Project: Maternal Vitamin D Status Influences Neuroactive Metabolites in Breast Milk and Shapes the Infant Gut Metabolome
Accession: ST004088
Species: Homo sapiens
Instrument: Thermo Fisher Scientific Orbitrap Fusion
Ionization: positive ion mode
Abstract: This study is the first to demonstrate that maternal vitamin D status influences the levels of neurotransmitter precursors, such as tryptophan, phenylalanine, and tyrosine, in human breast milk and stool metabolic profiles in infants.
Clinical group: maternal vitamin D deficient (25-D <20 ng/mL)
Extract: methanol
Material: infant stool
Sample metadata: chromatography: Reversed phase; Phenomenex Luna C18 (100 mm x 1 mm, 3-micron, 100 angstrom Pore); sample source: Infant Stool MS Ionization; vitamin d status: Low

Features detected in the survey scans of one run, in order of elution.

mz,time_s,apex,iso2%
371.326,131,6.2e4,-
324.113,131,4.3e4,-
371.148,131,5.4e4,-
176.052,131,3.2e4,-
205.082,132,1.7e5,-
221.077,132,1.0e5,-
235.092,132,9.2e4,-
295.602,132,6.2e4,-
212.560,132,4.0e4,-
325.160,132,3.7e4,-
267.073,132,3.6e4,-
289.122,132,3.0e4,-
268.081,132,3.0e4,-
189.073,132,1.8e5,-
355.108,132,4.2e4,-
123.040,132,2.7e4,-
218.102,133,1.4e5,-
106.086,133,3.4e4,-
110.009,133,3.1e4,-
113.071,133,2.7e4,-
104.053,134,5.9e4,-
249.108,134,5.4e4,-
231.097,134,3.8e4,-
235.066,134,3.6e4,-
131.045,134,1.5e5,-
174.051,134,1.1e5,-
386.050,134,3.7e4,-
181.071,135,3.1e4,-
297.092,135,4.0e4,-
266.008,136,3.9e4,-
371.329,137,7.4e4,-
224.059,137,6.6e4,-
125.986,137,2.9e4,-
219.098,138,4.9e4,-
278.008,138,2.8e4,-
263.087,138,3.8e4,-
398.129,140,8.5e4,-
245.982,140,4.3e4,-
199.977,140,3.0e4,-
265.000,140,9.8e4,-
251.076,140,4.0e4,-
307.042,140,2.9e4,-
186.112,141,2.8e4,-
128.951,142,3.0e4,-
277.103,142,3.4e4,-
236.113,143,6.2e4,-
172.977,143,1.1e5,-
371.301,144,3.9e4,-
371.330,145,5.3e4,-
257.576,146,3.3e4,-
528.100,147,4.4e4,-
249.587,147,3.8e4,-
527.092,147,3.1e4,-
349.072,148,4.0e4,-
238.038,148,4.3e4,-
427.192,149,5.9e4,-
496.150,149,4.6e4,-
619.218,149,1.3e5,9
256.568,149,5.7e4,-
355.171,149,5.1e4,-
329.087,149,4.7e4,-
248.579,149,4.4e4,-
459.164,149,4.3e4,-
321.098,149,3.0e4,-
264.108,150,9.2e4,-
332.095,150,6.5e4,-
405.059,150,4.0e4,-
160.060,151,2.7e4,-
291.071,151,7.1e4,-
409.030,152,3.0e4,-
310.121,153,2.7e4,-
371.300,156,4.5e4,-
201.984,157,4.6e4,-
371.330,160,5.4e4,-
371.301,163,5.3e4,-
440.106,163,5.1e4,-
461.036,163,3.0e4,-
168.113,164,4.5e4,-
405.069,166,6.1e4,-
161.987,170,4.6e4,-
371.300,170,4.5e4,-
105.003,170,3.1e4,-
433.298,172,5.6e4,-
262.128,172,2.8e4,-
365.155,173,4.5e4,-
149.045,173,1.5e5,-
222.112,173,9.3e4,-
136.953,173,3.4e4,-
174.076,174,9.6e4,-
161.096,174,4.5e4,-
118.943,174,4.3e4,-
104.053,175,6.2e4,-
163.940,175,3.4e4,-
522.202,175,2.7e4,-
256.079,176,5.5e4,-
325.113,177,1.6e5,-
471.170,177,6.8e4,-
190.082,177,6.3e4,-
638.231,177,3.8e4,-
405.321,177,3.5e4,-
217.118,177,1.8e5,-
277.180,177,4.1e4,-
506.207,178,8.2e4,-
195.113,178,4.2e4,-
375.223,178,3.0e4,-
128.071,178,1.6e5,-
527.137,178,7.4e4,-
371.329,178,6.9e4,-
245.077,178,6.8e4,-
287.135,178,5.8e4,-
188.116,178,5.6e4,-
508.399,178,5.0e4,-
334.161,178,4.4e4,-
636.241,178,4.4e4,-
290.135,178,4.0e4,-
327.128,178,3.8e4,-
542.092,178,3.3e4,-
213.143,178,3.2e4,-
626.264,178,3.2e4,-
534.239,178,2.9e4,-
314.158,178,2.8e4,-
267.144,178,2.8e4,-
213.123,179,1.1e5,-
175.108,179,8.3e4,-
212.959,179,6.4e4,-
103.054,179,5.4e4,-
264.068,179,4.0e4,-
172.097,179,3.8e4,-
167.069,179,3.3e4,-
142.123,179,3.1e4,-
350.144,180,7.9e4,-
326.171,180,6.4e4,-
172.060,180,5.8e4,-
221.095,180,4.3e4,-
160.153,180,4.1e4,-
360.188,180,4.0e4,-
305.134,180,2.8e4,-
408.197,180,1.5e5,-
635.238,180,1.4e5,-
431.213,180,1.3e5,-
283.042,180,6.3e4,-
247.129,180,4.8e4,-
227.103,180,4.0e4,-
243.134,180,3.8e4,-
413.122,181,3.4e4,-
188.092,182,6.8e4,-
261.144,182,5.2e4,-
177.087,182,4.3e4,-
259.129,182,3.8e4,-
379.171,183,8.0e4,-
449.224,183,7.6e4,-
303.130,183,5.7e4,-
352.124,183,3.7e4,-
290.123,183,3.1e4,-
187.083,183,1.2e5,-
549.713,183,6.8e4,-
176.092,183,6.8e4,-
402.150,183,6.6e4,-
241.155,183,6.6e4,-
137.027,183,5.1e4,-
192.033,184,5.9e4,-
284.043,184,5.5e4,-
144.077,184,3.6e4,-
115.050,184,3.5e4,-
302.054,185,7.8e4,-
236.113,186,1.5e5,-
304.150,186,3.6e4,-
186.112,187,1.5e5,-
384.151,187,7.3e4,-
276.155,187,5.3e4,-
214.119,187,2.7e4,-
260.160,187,3.0e4,-
131.034,187,2.9e4,-
152.057,188,7.5e4,-
200.972,189,6.0e4,-
177.956,189,3.9e4,-
155.974,189,3.8e4,-
361.172,189,4.3e4,-
191.972,189,3.1e4,-
492.229,189,2.7e4,-
273.084,190,9.2e4,-
314.140,190,5.1e4,-
138.043,191,8.6e4,-
303.119,192,3.3e4,-
218.139,192,5.5e4,-
176.055,192,3.1e4,-
203.139,194,6.2e4,-
183.051,194,3.2e4,-
258.108,194,3.2e4,-
182.076,194,2.8e4,-
217.155,194,1.6e5,-
362.156,194,5.1e4,-
319.123,194,4.5e4,-
371.329,195,7.3e4,-
347.192,196,8.0e4,-
268.140,196,5.9e4,-
403.171,197,3.9e4,-
315.155,198,3.7e4,-
371.301,199,5.0e4,-
198.076,199,3.1e4,-
119.049,199,1.4e5,-
552.389,200,4.6e4,-
182.076,201,3.4e4,-
226.119,202,1.1e5,-
236.990,202,3.4e4,-
322.034,206,5.0e4,-
325.043,206,3.4e4,-
234.990,207,1.7e5,-
278.008,207,6.7e4,-
154.039,207,4.7e4,-
291.092,207,4.3e4,-
203.040,207,3.7e4,-
221.068,207,4.2e4,-
323.042,207,1.6e5,-
508.213,207,9.3e4,-
208.064,207,9.0e4,-
571.234,208,5.5e4,-
503.413,210,4.4e4,-
502.410,213,1.4e5,-
371.301,213,5.6e4,-
274.092,214,9.9e4,-
380.003,216,3.9e4,-
371.328,220,5.7e4,-
371.326,220,4.8e4,-
221.092,220,4.1e4,-
154.025,220,4.0e4,-
154.050,224,3.1e4,-
162.076,224,9.5e4,-
208.097,225,3.6e4,-
371.300,226,5.7e4,-
291.951,226,6.1e4,-
233.113,227,7.8e4,-
371.328,227,5.6e4,-
256.093,230,2.9e4,-
307.011,233,3.1e4,-
114.055,236,3.2e4,-
187.009,237,2.8e4,-
344.671,239,2.7e4,-
130.050,239,1.5e5,-
237.087,239,6.8e4,-
215.980,240,3.4e4,-
172.060,241,7.0e4,-
371.329,241,4.9e4,-
270.145,241,4.8e4,-
190.964,241,2.9e4,-
371.300,241,5.4e4,-
319.982,241,3.6e4,-
363.972,241,3.3e4,-
232.118,242,5.8e4,-
158.081,242,5.7e4,-
205.108,242,5.4e4,-
335.110,242,5.1e4,-
334.007,242,4.6e4,-
245.077,242,2.7e4,-
288.984,242,3.9e4,-
371.329,243,5.3e4,-
377.056,244,1.2e5,-
259.030,244,8.0e4,-
393.034,245,1.3e5,-
275.007,245,9.2e4,-
250.129,245,4.1e4,-
409.181,245,1.6e5,-
344.169,245,8.2e4,-
371.300,245,5.2e4,-
334.161,245,4.0e4,-
411.007,247,3.1e4,-
379.045,248,4.6e4,-
410.185,248,3.6e4,-
332.006,248,3.4e4,-
213.980,249,8.3e4,-
371.329,249,5.5e4,-
292.980,249,1.0e5,39
410.009,249,3.3e4,-
218.959,250,1.6e5,-
307.982,251,8.4e4,-
371.300,251,5.6e4,-
371.300,254,5.9e4,-
191.055,254,5.0e4,-
235.961,255,3.2e4,-
369.352,257,7.0e4,-
292.103,258,9.7e4,-
371.329,258,6.0e4,-
143.034,258,5.1e4,-
167.107,259,2.8e4,-
173.044,260,3.3e4,-
168.060,261,4.2e4,-
238.093,262,5.5e4,-
394.019,263,3.2e4,-
277.000,265,3.1e4,-
275.124,266,3.7e4,-
132.066,267,3.6e4,-
371.331,267,5.3e4,-
153.091,268,3.1e4,-
371.101,269,5.9e4,-
237.087,269,6.2e4,-
337.161,269,5.7e4,-
371.301,270,6.6e4,-
173.081,270,3.0e4,-
176.092,275,4.9e4,-
441.190,275,4.9e4,-
162.055,276,4.4e4,-
153.127,277,2.8e4,-
173.165,278,4.4e4,-
194.118,278,3.0e4,-
228.102,279,3.0e4,-
264.090,279,1.0e5,-
371.301,282,6.2e4,-
297.082,290,3.7e4,-
173.117,290,3.4e4,-
272.124,293,3.3e4,-
371.300,297,5.0e4,-
221.092,298,1.1e5,-
203.081,298,8.4e4,-
371.335,300,3.8e4,-
519.138,300,3.5e4,-
268.104,301,4.6e4,-
139.112,302,3.5e4,-
223.064,305,1.3e5,-
141.091,305,3.1e4,-
253.076,305,3.2e4,-
403.342,312,3.4e4,-
163.984,312,3.3e4,-
430.888,313,3.9e4,-
283.263,313,4.5e4,-
109.101,314,3.2e4,-
428.381,314,5.0e4,-
151.096,315,3.1e4,-
346.197,315,3.0e4,-
423.197,316,1.1e5,-
136.953,316,4.0e4,-
190.071,317,3.0e4,-
445.120,322,5.5e4,-
371.300,322,5.7e4,-
365.192,323,9.8e4,-
183.102,326,3.7e4,-
229.082,327,4.5e4,-
164.948,327,2.9e4,-
432.885,330,3.4e4,-
189.123,331,5.9e4,-
113.035,332,7.9e4,-
371.301,332,6.3e4,-
151.061,339,4.9e4,-
200.128,343,2.8e4,-
371.329,346,5.3e4,-
351.176,347,2.9e4,-
288.192,348,3.3e4,-
276.108,349,7.5e4,-
294.118,351,8.7e4,-
318.166,351,3.8e4,-
180.088,355,9.1e4,-
371.301,356,6.5e4,-
218.102,356,2.9e4,-
371.301,361,6.1e4,-
153.066,366,1.5e5,-
199.169,366,3.1e4,-
371.329,367,4.8e4,-
371.329,367,6.5e4,-
215.139,368,1.0e5,-
118.943,368,4.4e4,-
371.301,371,5.4e4,-
379.207,371,3.3e4,-
371.329,374,5.8e4,-
371.300,375,6.3e4,-
189.123,376,9.0e4,-
184.986,385,5.6e4,-
426.358,386,4.2e4,-
135.945,386,3.0e4,-
275.087,387,3.2e4,-
371.301,388,6.1e4,-
163.940,388,5.1e4,-
371.301,390,5.8e4,-
183.051,390,9.5e4,-
374.324,394,2.8e4,-
371.329,397,5.6e4,-
456.197,399,1.5e5,-
262.038,399,6.1e4,-
371.300,399,4.7e4,-
367.150,401,1.1e5,-
371.301,402,5.3e4,-
312.192,407,2.9e4,-
381.186,410,1.1e5,-
214.988,410,5.7e4,-
131.070,412,3.2e4,-
249.006,412,1.4e5,22
355.070,413,2.7e4,-
149.081,413,3.5e4,-
350.066,414,3.3e4,-
306.040,414,2.8e4,-
351.074,414,7.5e4,-
371.329,415,4.8e4,-
166.082,419,4.3e4,-
466.203,421,7.1e4,-
166.082,421,5.0e4,-
166.082,423,8.6e4,-
371.301,423,5.4e4,-
166.090,424,9.3e4,-
371.328,424,5.7e4,-
166.081,425,6.6e4,-
167.083,425,4.6e4,-
182.081,426,7.3e4,-
